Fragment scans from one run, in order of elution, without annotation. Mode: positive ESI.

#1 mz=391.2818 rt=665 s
  97.065|8
  97.099|11
  119.087|12
  123.077|12
  135.077|7
  139.089|10
  149.022|6
  157.094|11
  159.111|11
  164.113|9
  169.087|14
  174.930|10
  184.118|9
  229.042|7
  311.233|9
  311.290|7
  329.869|9
  391.287|100

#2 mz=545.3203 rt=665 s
  118.081|10
  131.048|9
  137.060|37
  165.087|29
  185.166|9
  189.130|12
  205.124|19
  332.164|14
  357.179|10
  417.374|43
  418.370|11
  419.794|14
  425.299|10
  502.359|11
  542.380|15
  543.368|11
  543.480|19
  545.324|100

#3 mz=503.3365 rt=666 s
  107.087|3
  117.032|3
  118.033|2
  145.027|24
  149.059|11
  165.090|4
  174.091|2
  177.054|100
  178.055|20
  415.366|2
  463.328|2
  479.268|2
  487.877|3
  490.503|2
  501.316|3
  501.355|3
  501.422|4

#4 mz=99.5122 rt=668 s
  97.009|46
  99.509|100

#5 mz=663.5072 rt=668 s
  86.063|2
  252.269|3
  253.223|3
  270.276|5
  271.280|3
  284.296|4
  294.278|4
  312.286|5
  397.249|2
  494.290|2
  497.764|4
  522.489|100
  523.491|27
  524.500|9
  620.467|3
  661.423|3
  661.510|3
  663.508|34

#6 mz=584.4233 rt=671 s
  105.070|21
  107.086|35
  121.100|18
  131.086|23
  159.116|23
  161.096|17
  161.134|17
  171.118|24
  182.114|20
  183.117|29
  197.131|17
  203.142|31
  209.127|26
  213.127|22
  352.246|24
  438.308|27
  504.357|59
  584.427|100

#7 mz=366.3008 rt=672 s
  81.071|81
  119.060|67
  137.136|49
  139.101|63
  139.147|56
  151.112|47
  162.107|51
  171.177|81
  180.065|81
  199.182|98
  204.049|58
  223.091|53
  237.225|58
  239.233|49
  307.263|100
  326.302|56
  329.158|47
  335.303|47

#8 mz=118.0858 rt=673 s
  114.981|5
  118.086|100

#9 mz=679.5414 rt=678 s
  184.072|7
  266.283|3
  270.274|4
  294.273|3
  520.506|5
  536.513|5
  537.490|7
  538.519|100
  539.523|26
  540.520|7
  607.384|3
  661.447|3
  662.466|3
  676.492|3
  676.543|6
  677.388|4
  677.542|4
  679.540|59

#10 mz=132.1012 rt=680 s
  86.095|54
  108.853|5
  111.019|45
  112.968|10
  115.965|6
  117.961|6
  121.965|15
  132.103|100

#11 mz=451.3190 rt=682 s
  86.097|10
  98.984|16
  109.102|9
  123.040|15
  127.013|12
  127.145|7
  137.137|15
  155.008|61
  159.049|8
  167.093|9
  183.013|14
  183.040|100
  230.050|8
  361.321|9
  449.276|11
  449.312|12
  449.404|17
  451.319|38

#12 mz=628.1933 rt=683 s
  209.015|16
  223.063|73
  225.041|47
  227.037|14
  285.007|39
  286.009|17
  297.084|19
  299.061|80
  300.061|23
  355.068|71
  356.074|18
  357.071|18
  359.027|18
  371.102|100
  372.101|30
  373.094|17
  397.384|23
  446.121|20

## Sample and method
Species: Mus musculus
Mass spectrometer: maXis
Run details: health: autism spectrum disorder model
Project: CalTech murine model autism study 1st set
